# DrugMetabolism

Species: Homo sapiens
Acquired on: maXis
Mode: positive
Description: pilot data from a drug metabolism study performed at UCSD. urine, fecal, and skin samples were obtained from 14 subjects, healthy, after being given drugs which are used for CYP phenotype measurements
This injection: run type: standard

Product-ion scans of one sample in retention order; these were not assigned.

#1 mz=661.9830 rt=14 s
659.980|100%
622.039|21%
366.834|13%
432.848|12%
294.936|12%
581.785|11%
500.825|10%
579.274|10%
581.762|10%
502.815|9%
592.757|9%
580.763|8%
659.917|8%
391.849|8%
551.781|7%
594.736|7%
390.860|7%
571.262|7%

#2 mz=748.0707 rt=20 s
129.052|100%
644.014|36%
127.048|28%
582.026|10%
705.976|8%
388.780|7%
392.242|6%
568.817|6%
610.785|5%
704.752|5%
711.982|5%
310.845|5%
145.071|4%
562.838|4%
616.763|4%
643.947|4%
550.839|4%
590.141|4%

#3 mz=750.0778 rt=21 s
129.051|100%
705.987|33%
644.010|21%
625.793|13%
572.807|10%
370.887|8%
677.990|8%
143.049|7%
641.790|7%
487.873|7%
372.819|6%
643.954|6%
354.949|6%
227.955|5%
538.734|5%
705.913|5%
729.908|5%
405.164|4%

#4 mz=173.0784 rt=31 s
173.080|100%
84.957|21%
132.003|13%
150.015|7%
125.983|5%

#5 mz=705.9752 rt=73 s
644.012|100%
645.010|18%
646.010|11%
705.976|6%
566.836|3%
647.026|2%
322.855|2%
396.979|2%
663.663|2%
522.792|2%
134.999|2%
388.851|2%
639.968|2%
516.826|1%
537.993|1%
318.870|1%
643.914|1%
644.099|1%

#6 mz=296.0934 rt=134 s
296.093|100%
90.974|13%
273.892|10%
288.992|7%
192.923|7%
252.973|5%

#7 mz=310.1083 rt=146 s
310.110|100%
238.087|29%
282.077|20%
210.057|10%
308.085|6%
210.091|5%
291.839|5%
212.786|4%
224.067|4%
239.088|4%
80.945|4%
270.032|3%
240.777|3%
238.027|3%
225.089|2%
282.943|2%
124.086|2%
283.080|2%

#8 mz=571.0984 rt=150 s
301.073|100%
293.017|16%
302.076|15%
303.072|6%
295.013|5%
301.027|3%
344.993|2%
468.069|2%
391.009|2%
263.263|2%
320.897|2%
467.925|2%
489.009|2%
568.292|2%
293.136|2%
529.094|2%
279.061|2%
296.130|2%

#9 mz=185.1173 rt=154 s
163.115|100%
185.115|50%
127.092|14%
150.067|10%
181.131|8%
162.999|7%
173.057|7%
104.886|7%
145.101|4%

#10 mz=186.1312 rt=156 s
163.114|100%
181.127|30%
127.091|28%
145.105|25%
164.115|18%
186.131|17%
144.992|8%
162.068|8%
99.058|8%
181.021|7%
107.053|6%
89.020|4%

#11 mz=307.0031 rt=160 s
307.005|100%
171.013|18%
181.011|12%
239.109|12%
224.925|12%
98.986|11%
153.004|11%
163.006|11%
289.089|10%
305.236|10%
288.092|9%
289.171|9%
251.055|8%
283.088|7%
301.905|6%

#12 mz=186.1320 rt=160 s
163.113|100%
127.095|43%
181.123|33%
186.133|23%
145.102|23%
79.019|18%
162.994|11%
144.994|11%
161.098|10%
121.069|10%
99.062|9%
127.075|8%
164.117|6%
182.135|5%

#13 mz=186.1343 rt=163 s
163.117|100%
145.102|35%
127.091|24%
181.129|15%
163.005|10%
146.109|8%
161.101|8%
109.105|8%
93.037|8%
121.065|7%
77.024|7%
77.005|6%
99.061|6%
89.040|6%
75.023|5%
181.950|5%
147.110|5%
136.957|5%

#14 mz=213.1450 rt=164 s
213.142|100%
195.134|12%
145.040|10%
113.019|9%
111.037|7%
188.986|6%
195.091|6%
170.983|5%
129.046|4%
147.021|4%
158.923|4%
172.953|3%
127.031|3%

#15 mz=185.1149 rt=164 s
163.116|100%
185.114|60%
181.128|46%
145.104|29%
75.026|21%
127.091|12%
146.113|8%
97.969|7%
164.121|7%
150.960|7%
143.997|7%
163.090|6%
84.957|6%
151.022|6%
181.952|5%
145.070|5%
151.154|5%
163.060|5%

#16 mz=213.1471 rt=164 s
197.112|100%
195.129|85%
179.102|41%
189.008|33%
101.005|30%
143.985|29%
200.100|25%
152.950|22%

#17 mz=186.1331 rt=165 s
163.115|100%
127.097|37%
181.128|23%
145.107|19%
186.135|11%
107.052|8%
132.968|7%
144.988|6%
163.945|6%
181.025|6%
129.078|5%
99.061|5%
89.041|4%

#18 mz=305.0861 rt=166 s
305.084|100%
245.060|22%
289.209|17%
281.909|13%
103.039|12%
215.056|12%
246.930|12%
181.010|11%
275.074|11%
194.942|11%
281.053|9%
184.953|9%
252.138|9%
235.965|8%
276.084|7%
178.946|6%
241.084|6%
153.004|5%

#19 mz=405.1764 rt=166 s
405.174|100%
328.946|20%
224.943|12%
265.078|12%
281.067|11%
347.051|11%
348.845|11%
212.138|10%
230.933|10%
172.850|9%
321.066|9%
261.054|9%
283.091|9%
285.901|9%
364.950|9%
346.876|8%
362.906|8%
184.949|8%

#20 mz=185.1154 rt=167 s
185.116|100%
163.114|12%
181.128|9%
145.105|7%
127.092|6%
161.098|3%
75.024|3%
84.961|2%
136.029|2%
107.050|1%
95.014|1%
125.969|1%
146.097|1%
163.003|1%
99.060|1%
163.084|1%

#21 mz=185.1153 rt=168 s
185.116|100%
163.118|49%
145.104|31%
181.126|16%
127.092|7%
121.069|5%
75.024|4%
162.107|3%
145.992|3%
85.044|3%
145.078|3%
115.072|3%
93.033|2%
128.095|2%
143.051|2%
163.083|2%
122.030|2%
144.997|2%

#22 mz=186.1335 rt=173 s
163.115|100%
145.104|37%
181.124|20%
127.094|18%
186.130|16%
164.121|10%
144.994|6%
75.025|6%
163.004|5%
121.065|4%
77.024|3%
107.055|3%
162.873|3%
135.947|3%
113.015|3%
161.094|3%
163.057|3%
79.021|3%

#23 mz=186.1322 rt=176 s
163.115|100%
145.104|50%
181.125|31%
127.092|20%
164.121|15%
186.129|12%
90.045|10%
146.106|9%
182.126|7%
107.053|6%
121.067|6%
77.005|4%
111.046|4%
147.080|4%
76.025|4%
117.064|4%
161.101|4%
181.096|4%

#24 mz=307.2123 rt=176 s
307.211|100%
137.008|37%
239.113|33%
223.117|31%
205.107|19%
305.087|18%
121.019|16%
305.241|15%
138.007|14%
171.015|14%
153.004|12%
97.062|12%
245.126|10%
261.170|9%
290.222|9%
170.985|9%
172.018|9%
224.936|9%

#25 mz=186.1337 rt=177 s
163.114|100%
127.095|74%
145.105|66%
181.126|40%
186.134|21%
89.041|14%
75.025|11%
116.072|6%
83.077|5%
105.931|5%
164.027|5%
76.027|5%
77.003|5%
143.086|5%
161.100|4%
163.006|3%
99.061|3%
167.100|3%

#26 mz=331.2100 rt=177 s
331.213|100%
137.009|29%
239.107|19%
240.113|18%
121.014|17%
307.214|14%
258.194|11%
201.002|10%
230.986|10%
153.005|9%
225.112|9%
288.886|9%
206.114|9%
223.091|8%
289.200|8%
214.921|8%
221.109|7%
313.054|7%

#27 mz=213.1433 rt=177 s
213.142|100%
195.131|12%
179.104|3%
145.044|2%
129.045|2%
126.990|2%
127.029|2%
111.038|2%
200.097|2%
131.929|2%
197.112|2%
177.099|1%
152.988|1%
196.134|1%
135.035|1%
84.959|1%
180.103|1%
158.052|1%

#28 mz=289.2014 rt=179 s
171.013|100%
153.003|89%
239.114|70%
223.117|68%
137.008|56%
121.013|51%
155.016|45%
224.118|33%
221.105|27%
247.080|27%
122.014|16%
205.101|15%
240.115|12%
138.008|11%
259.102|10%
270.311|10%
287.187|10%
249.074|10%

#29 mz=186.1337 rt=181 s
163.116|100%
181.126|44%
145.103|38%
127.093|32%
186.137|31%
164.117|9%
163.005|8%
165.112|8%
144.992|6%
121.068|6%
182.129|5%
128.953|5%
164.059|5%
99.065|4%
103.056|4%
117.075|3%
147.102|3%
146.113|3%

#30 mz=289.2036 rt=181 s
223.118|100%
137.008|97%
171.014|74%
153.004|73%
121.013|70%
239.117|61%
205.110|30%
138.010|24%
283.090|23%
122.013|22%
228.081|12%
247.062|12%
285.940|11%
154.003|11%
152.985|10%
257.117|9%
267.118|9%
157.016|8%

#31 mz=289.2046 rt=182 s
223.120|100%
171.015|90%
121.014|83%
239.115|48%
153.004|46%
137.008|44%
155.019|28%
241.108|15%
205.110|14%
119.000|14%
138.006|12%
156.022|11%
265.079|11%
240.916|10%
171.979|9%
270.232|8%
93.036|8%
249.075|8%

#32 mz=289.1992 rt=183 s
137.007|100%
153.004|70%
239.117|61%
171.013|59%
223.118|52%
205.110|23%
123.006|21%
121.016|20%
139.006|18%
265.075|18%
189.031|17%
240.110|14%
155.018|12%
172.014|12%
144.965|11%
221.104|11%
196.034|9%
222.100|9%

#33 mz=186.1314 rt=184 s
163.116|100%
181.126|29%
145.104|27%
127.095|21%
186.131|19%
89.040|9%
164.115|8%
75.024|6%
182.124|4%
77.002|3%
99.061|3%
103.056|3%
76.026|3%
85.045|3%
127.072|2%
79.019|2%
127.136|2%
83.083|2%

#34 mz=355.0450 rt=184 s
355.046|100%
264.110|8%
123.081|7%
339.242|7%
202.053|7%
250.994|6%
254.896|6%
181.085|6%
183.067|5%
334.038|5%
348.853|5%
340.282|4%
270.035|4%

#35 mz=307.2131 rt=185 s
307.212|100%
223.120|53%
121.016|46%
137.010|38%
171.014|25%
239.116|17%
155.019|16%
212.948|12%
239.077|9%
266.069|9%
165.002|9%
283.094|9%
122.008|8%
172.012|8%
240.119|8%
289.189|8%
219.069|7%
305.205|7%

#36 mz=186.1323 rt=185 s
163.116|100%
145.106|37%
181.126|29%
127.096|28%
186.132|16%
75.024|11%
182.131|9%
164.117|8%
89.041|4%
146.106|3%
129.072|3%
135.077|2%
77.004|2%
163.075|2%
102.041|2%
121.070|2%
144.094|2%
107.054|2%

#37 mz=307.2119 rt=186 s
307.214|100%
223.121|55%
239.113|17%
171.012|17%
240.111|13%
121.014|13%
153.004|12%
221.108|12%
172.014|10%
290.203|7%
205.105|6%
165.914|6%
156.077|5%
122.016|5%
144.990|5%
289.111|5%
220.996|4%
280.099|4%

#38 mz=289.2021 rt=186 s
121.013|100%
239.115|86%
137.009|68%
223.118|68%
171.015|62%
153.005|48%
205.108|38%
265.082|25%
240.115|18%
224.123|16%
155.016|15%
172.023|15%
172.182|11%
122.010|10%
221.055|10%
222.909|9%
156.019|9%
204.958|9%

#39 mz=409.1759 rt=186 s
283.091|100%
265.077|85%
247.074|45%
367.190|25%
249.064|18%
195.841|17%
237.082|17%
132.988|16%
288.863|16%
281.144|15%
283.059|15%
347.155|15%
205.013|15%
281.069|15%
391.190|15%
275.051|14%
407.208|14%
162.972|13%

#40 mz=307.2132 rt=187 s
307.214|100%
223.119|64%
239.115|28%
137.006|25%
121.014|18%
171.012|15%
221.106|12%
289.197|11%
153.002|9%
205.117|9%
222.106|9%
144.993|9%
225.116|7%
293.178|7%
162.008|6%
272.180|6%
122.014|6%
305.199|6%

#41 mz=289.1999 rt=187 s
137.008|100%
171.015|93%
223.119|87%
153.003|75%
121.014|74%
239.115|70%
155.017|34%
221.099|23%
172.012|22%
205.111|19%
225.118|16%
122.010|15%
224.122|11%
247.067|11%
139.024|10%
206.109|9%
222.969|8%
154.008|8%

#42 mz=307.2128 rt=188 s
307.213|100%
239.114|54%
223.121|38%
121.014|31%
171.016|31%
137.008|20%
153.003|17%
155.001|15%
224.125|13%
225.110|10%
205.106|9%
84.962|7%
289.197|7%
264.971|7%
221.099|7%
144.997|6%
281.051|6%
276.876|5%

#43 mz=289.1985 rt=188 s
137.008|100%
239.114|98%
223.121|94%
171.014|77%
153.004|69%
121.015|56%
224.121|36%
122.014|34%
155.023|17%
221.098|17%
205.107|14%
118.996|11%
271.053|9%
261.035|8%
139.012|8%
229.111|8%
156.990|7%
203.808|7%

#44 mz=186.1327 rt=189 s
163.116|100%
181.126|37%
145.104|23%
127.093|20%
186.133|14%
164.117|10%
79.020|4%
89.042|4%
83.085|4%
165.116|4%
144.991|3%
77.005|3%
182.128|3%
128.095|2%
163.006|2%
146.112|2%
107.053|2%
168.967|2%

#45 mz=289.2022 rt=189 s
137.008|100%
171.016|99%
239.116|77%
223.119|60%
153.002|45%
121.013|34%
138.010|13%
224.119|13%
205.106|12%
225.123|9%
114.952|9%
240.129|9%
118.992|9%
243.885|8%
265.075|8%
155.017|8%
172.979|7%
158.961|7%

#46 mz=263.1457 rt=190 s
200.098|100%
149.045|23%
201.101|22%
223.038|15%
241.097|12%
209.104|11%
263.147|11%
200.208|10%
200.060|10%
191.067|10%
250.937|10%
149.171|9%
199.112|9%
191.093|8%
83.020|8%
158.056|8%
201.031|8%
171.032|7%

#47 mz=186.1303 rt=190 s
163.116|100%
145.105|40%
127.094|38%
181.127|37%
186.131|22%
75.026|14%
164.117|8%
99.062|7%
128.099|5%
89.043|5%
77.004|5%
93.035|5%
117.071|4%
182.127|4%
121.068|4%
85.066|3%
127.070|3%
165.115|3%

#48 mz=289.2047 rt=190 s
239.116|100%
137.008|90%
223.119|89%
121.015|76%
153.002|76%
171.015|70%
155.022|32%
221.106|32%
224.123|23%
289.200|22%
240.116|22%
122.013|21%
138.009|19%
189.023|14%
173.014|12%
225.124|11%
123.010|10%
241.125|10%

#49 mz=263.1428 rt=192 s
200.098|100%
263.145|25%
201.098|21%
144.999|9%
182.097|9%
191.096|8%
158.052|8%
205.097|6%
177.951|6%
199.117|6%
139.035|6%
241.073|6%
192.964|5%
254.139|5%
106.998|5%
159.047|5%
167.057|5%
145.046|4%

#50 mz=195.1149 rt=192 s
195.117|100%
98.985|11%
125.034|11%
152.973|8%
133.101|5%

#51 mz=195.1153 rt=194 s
195.115|100%
159.020|16%
182.023|11%
177.026|9%
139.048|9%
137.032|7%
83.024|6%
98.887|5%
177.128|5%
154.930|5%
135.044|5%
167.059|4%
125.037|4%
182.082|3%
166.944|3%

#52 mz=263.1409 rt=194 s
200.098|100%
191.096|29%
263.143|26%
205.023|20%
230.100|15%
202.956|13%
158.051|12%
209.100|11%
212.088|11%
212.109|11%
116.001|10%
166.049|10%
123.039|10%
191.021|10%
241.090|10%
217.997|9%
247.069|9%
82.940|8%

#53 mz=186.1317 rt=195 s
163.115|100%
145.105|26%
181.126|26%
186.132|19%
127.093|17%
164.115|8%
75.026|5%
182.128|4%
79.021|4%
95.015|3%
146.108|2%
165.114|2%
144.989|1%
140.997|1%
143.090|1%

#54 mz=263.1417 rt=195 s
200.099|100%
201.097|22%
158.052|13%
149.046|11%
167.059|9%
124.003|9%
246.130|9%
196.048|8%
146.911|8%
95.077|7%
103.996|7%
191.090|7%
99.079|7%
205.021|7%
191.787|6%
209.099|6%
202.094|6%
181.010|5%

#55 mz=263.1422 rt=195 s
200.100|100%
263.144|26%
182.087|15%
191.096|11%
158.053|10%
201.094|8%
125.009|7%
144.997|6%
191.234|5%
170.055|5%
133.007|4%
195.959|4%
209.102|4%
82.945|4%
205.090|4%
223.031|4%
179.049|4%
238.966|4%

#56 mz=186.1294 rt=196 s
163.116|100%
145.105|35%
181.126|27%
127.093|18%
164.120|14%
186.133|13%
75.026|10%
93.036|6%
83.085|6%
99.061|5%
117.072|5%
89.043|4%
161.100|4%
144.996|4%
121.067|3%
182.126|3%
79.017|3%
128.099|2%

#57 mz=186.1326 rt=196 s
163.116|100%
181.125|33%
145.104|25%
186.132|24%
127.094|16%
164.117|12%
75.025|6%
182.127|5%
79.021|3%
89.039|3%
146.108|3%
77.004|3%
99.062|2%
165.115|2%
107.051|2%
83.086|2%
181.093|1%
93.041|1%

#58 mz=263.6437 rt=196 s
200.099|100%
158.053|26%
191.093|17%
163.004|16%
149.045|15%
201.108|10%
169.195|10%
167.057|9%
246.131|9%
223.034|9%
138.986|8%
168.051|8%
128.957|8%
143.110|8%
202.098|8%
106.999|7%
156.987|7%
208.939|7%

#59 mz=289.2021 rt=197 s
171.015|100%
223.120|98%
137.008|89%
239.117|81%
121.012|77%
153.004|72%
205.109|38%
139.007|23%
155.020|23%
221.103|22%
224.122|15%
154.004|12%
172.018|12%
246.136|11%
138.009|9%
207.111|8%
240.118|8%
225.111|7%

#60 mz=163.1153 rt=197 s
137.056|100%
163.116|75%
151.063|52%
98.016|47%
75.026|45%
89.017|41%
143.864|30%
116.971|30%
134.979|27%
121.065|25%
149.067|23%
110.038|22%
127.095|21%
95.019|20%
128.048|18%
